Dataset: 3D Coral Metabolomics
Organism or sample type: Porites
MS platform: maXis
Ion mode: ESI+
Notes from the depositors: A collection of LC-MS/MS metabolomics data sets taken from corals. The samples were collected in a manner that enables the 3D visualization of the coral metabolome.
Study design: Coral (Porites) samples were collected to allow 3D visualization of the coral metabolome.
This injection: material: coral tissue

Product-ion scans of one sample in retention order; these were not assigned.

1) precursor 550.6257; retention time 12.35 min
#ProductMz;Relative
111.0434;9
138.9063;11
153.0863;10
167.0435;11
196.8668;10
198.8622;11
199.0524;11
211.0433;11
216.9199;9
226.2433;12
235.1375;13
243.0645;11
254.2860;9
258.8104;9
270.2745;14
282.3166;17
284.2950;11
299.3541;10
312.1832;10
315.1863;8
316.0515;10
325.3854;9
325.9522;10
349.1620;10
353.9327;9
518.3537;9
547.5045;10
550.6295;100

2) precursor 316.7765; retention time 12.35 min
#ProductMz;Relative
80.9443;65
82.9435;32
107.0558;26
130.0608;32
137.0788;25
138.9067;100
139.0806;33
140.9028;35
148.0858;25
150.1004;35
155.8682;32
160.0957;26
177.0602;33
194.9732;29
197.8510;38
200.9669;28
203.1114;39
213.1103;26
234.1479;39
237.1081;36
255.1204;36
258.1041;28
263.2423;28
276.1195;36
281.0898;27
315.1510;38
315.1903;34
315.2216;29

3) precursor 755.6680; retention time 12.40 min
#ProductMz;Relative
123.0857;9
161.0828;10
168.0338;11
198.8669;15
208.0588;10
220.9667;9
233.0263;9
254.8222;16
256.8179;17
312.7833;17
318.7707;12
330.9735;9
367.3095;12
372.7393;21
374.7292;14
376.7322;20
428.7000;20
430.6937;47
430.7982;15
432.6912;37
434.6837;17
485.6935;16
486.6534;30
487.6958;18
488.6531;100
490.6529;86
492.6550;46
546.6105;12

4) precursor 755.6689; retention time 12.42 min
#ProductMz;Relative
196.8651;19
197.2055;12
256.8209;38
258.8143;17
283.1095;12
316.7679;12
320.7724;18
343.2734;12
370.7385;14
372.7374;36
376.7258;12
394.2609;11
430.6951;67
432.6931;62
434.6914;35
485.6577;12
485.6960;13
485.7584;11
486.6565;53
487.6921;18
488.6541;100
490.6529;46
490.7117;14
540.6896;11
544.6255;18
545.6515;17
546.6143;20
609.4731;11

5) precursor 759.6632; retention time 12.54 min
#ProductMz;Relative
91.0512;11
198.8672;14
250.2726;13
254.8180;27
256.8245;17
258.8217;17
316.7793;17
357.9524;12
370.7401;15
372.7421;18
374.7416;25
377.0694;14
430.6964;27
432.6920;32
434.6861;18
436.6850;14
486.6585;19
487.6921;11
487.8105;13
488.0564;14
488.6584;65
489.6931;17
490.6505;100
492.6523;34
544.6132;26
546.6115;58
548.6097;55
602.5712;12

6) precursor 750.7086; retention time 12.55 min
#ProductMz;Relative
175.1290;11
178.0161;12
200.8727;11
211.0401;12
254.8260;16
256.8232;42
258.8240;13
270.7939;11
371.7806;16
372.7370;31
374.7343;47
376.7339;18
378.7415;12
414.0242;11
426.7809;15
427.7368;21
428.6989;15
429.7375;15
430.6964;100
432.6924;81
434.6888;14
480.7398;14
483.6950;20
485.6943;19
486.6580;16
488.6552;37
536.7013;18
748.5982;11

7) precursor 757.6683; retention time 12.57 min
#ProductMz;Relative
164.9026;15
196.8731;18
254.8229;28
256.8187;78
258.7177;16
259.1687;17
329.2299;15
332.8974;16
363.4499;16
372.7380;23
374.7319;48
428.7029;60
430.6970;65
432.6969;60
433.7916;15
434.6935;33
486.6574;49
486.7023;19
488.6568;100
490.7443;16
492.6508;72
541.6783;18
544.6210;26
545.6534;15
546.6208;24
548.6126;68
548.6867;32
549.2829;19

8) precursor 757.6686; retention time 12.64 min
#ProductMz;Relative
121.1529;17
125.0322;16
254.8235;44
256.8195;56
258.8186;39
272.8032;20
307.1808;15
312.7827;35
314.7810;34
372.7367;25
428.6979;45
430.6973;83
432.6967;36
434.6912;79
436.6881;29
439.1320;16
486.6549;46
487.6987;22
488.6585;70
490.6505;100
520.9773;17
543.6561;16
544.6141;26
546.6196;34
548.6113;34
573.6328;15
703.1414;16
713.3853;21

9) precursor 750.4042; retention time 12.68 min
#ProductMz;Relative
168.0337;9
198.8603;11
254.8206;18
255.9650;9
256.1113;8
258.8168;15
286.1676;10
312.7797;11
314.7762;9
371.7671;13
372.7398;39
374.7316;37
376.7336;25
425.7399;16
428.6983;20
430.4516;9
430.6960;60
432.6926;48
434.6880;10
483.6957;13
485.6971;16
486.6588;14
487.6850;9
488.6551;17
709.3779;100
710.3792;50
711.3799;46
712.3875;30

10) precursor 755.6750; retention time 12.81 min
#ProductMz;Relative
196.8660;14
216.8770;18
254.8210;29
256.8210;36
256.8549;13
258.8207;18
297.1000;14
299.0599;22
316.7775;14
366.8816;13
370.7470;20
372.7379;54
374.7346;29
374.7863;18
391.3869;14
429.0845;18
430.6996;55
432.6966;43
434.6923;41
485.6983;35
486.6620;26
488.6586;100
490.6569;69
492.6545;48
503.1115;15
541.6512;18
544.6201;14
545.6559;14

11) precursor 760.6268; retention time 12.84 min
#ProductMz;Relative
149.0462;16
167.0624;17
195.8878;17
196.8618;17
222.0948;22
254.8212;27
256.8194;39
258.8195;24
260.8134;19
260.8358;19
299.0655;29
312.7853;16
314.7804;25
370.7479;17
374.7331;21
429.0906;18
430.7014;26
432.6961;34
434.6941;26
488.6585;46
490.6526;100
492.6524;46
494.6514;18
546.6177;85
548.6127;49
550.6041;20
552.6024;28
604.5714;40

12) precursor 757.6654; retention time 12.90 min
#ProductMz;Relative
107.9648;11
140.9011;11
198.8606;12
229.1048;11
249.0012;11
256.8216;25
258.8205;12
283.2604;12
285.8563;12
312.7825;16
316.8225;11
370.7390;12
372.7418;18
374.7316;34
428.7119;16
430.6960;40
431.0965;12
432.6919;24
434.6934;28
436.6861;17
486.6534;20
487.7021;17
488.6521;71
489.6876;18
490.6546;100
546.6057;43
548.6138;22
550.6100;14

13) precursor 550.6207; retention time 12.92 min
#ProductMz;Relative
138.9071;10
153.0936;11
157.1190;15
196.8656;17
198.8589;12
200.8587;15
234.0261;13
239.1536;14
243.1635;18
254.2840;14
254.8219;22
255.0567;12
255.2865;10
256.8212;22
259.0917;11
282.3174;12
283.3170;13
289.9333;12
295.2727;15
315.1932;19
330.0814;11
367.1501;14
432.2029;15
453.1763;11
479.2526;13
506.5638;12
548.6165;11
550.6263;100

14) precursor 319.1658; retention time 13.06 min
#ProductMz;Relative
80.0897;9
97.8681;9
104.0108;12
111.0934;9
120.0807;10
138.9959;9
175.1183;11
199.0968;9
203.0968;14
212.1027;17
213.1161;45
214.1121;13
216.1355;10
221.0967;12
230.1162;9
234.1595;10
236.1040;12
237.1114;11
238.1091;12
252.1250;16
262.1069;9
262.1430;11
263.1127;18
278.1366;13
298.0478;10
302.1042;10
302.1424;14
319.1676;100

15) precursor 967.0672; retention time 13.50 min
#ProductMz;Relative
115.0333;10
125.0298;12
126.0365;17
174.0889;15
227.1649;9
322.1230;9
365.1226;9
437.8870;10
610.7201;12
682.5728;9
695.5237;10
706.6873;8
712.6101;11
718.5525;9
736.6272;14
770.7216;9
776.9258;9
789.0516;9
810.7636;9
825.0727;12
835.0549;14
849.7092;13
871.0786;10
901.4176;10
907.9646;10
922.0118;100
923.0018;26
965.3207;12

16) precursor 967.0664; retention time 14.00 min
#ProductMz;Relative
168.0340;9
227.0780;11
241.7891;10
277.9191;17
282.1303;8
291.1563;12
337.0956;9
339.3036;9
499.7192;9
619.7184;10
656.6899;8
678.6265;7
714.6044;6
735.6350;9
761.8076;6
789.6718;7
798.0392;6
804.8710;6
810.7411;13
830.6093;8
858.6387;8
876.8142;7
921.7574;11
922.0067;100
923.0208;43
923.9910;10
924.0029;8
927.1123;6

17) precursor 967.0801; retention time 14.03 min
#ProductMz;Relative
102.1216;7
152.0744;15
231.0651;11
239.0928;9
327.2324;8
331.2360;9
365.1057;9
369.8614;9
430.2571;9
458.7609;12
477.6512;8
559.7952;7
594.7764;7
654.6185;8
674.1136;8
678.6165;8
689.9106;7
783.5460;7
791.6686;11
838.9100;8
922.0230;100
922.1722;11
923.0185;10
923.1893;8
924.0218;12
924.6349;7
925.0762;8
927.3267;7
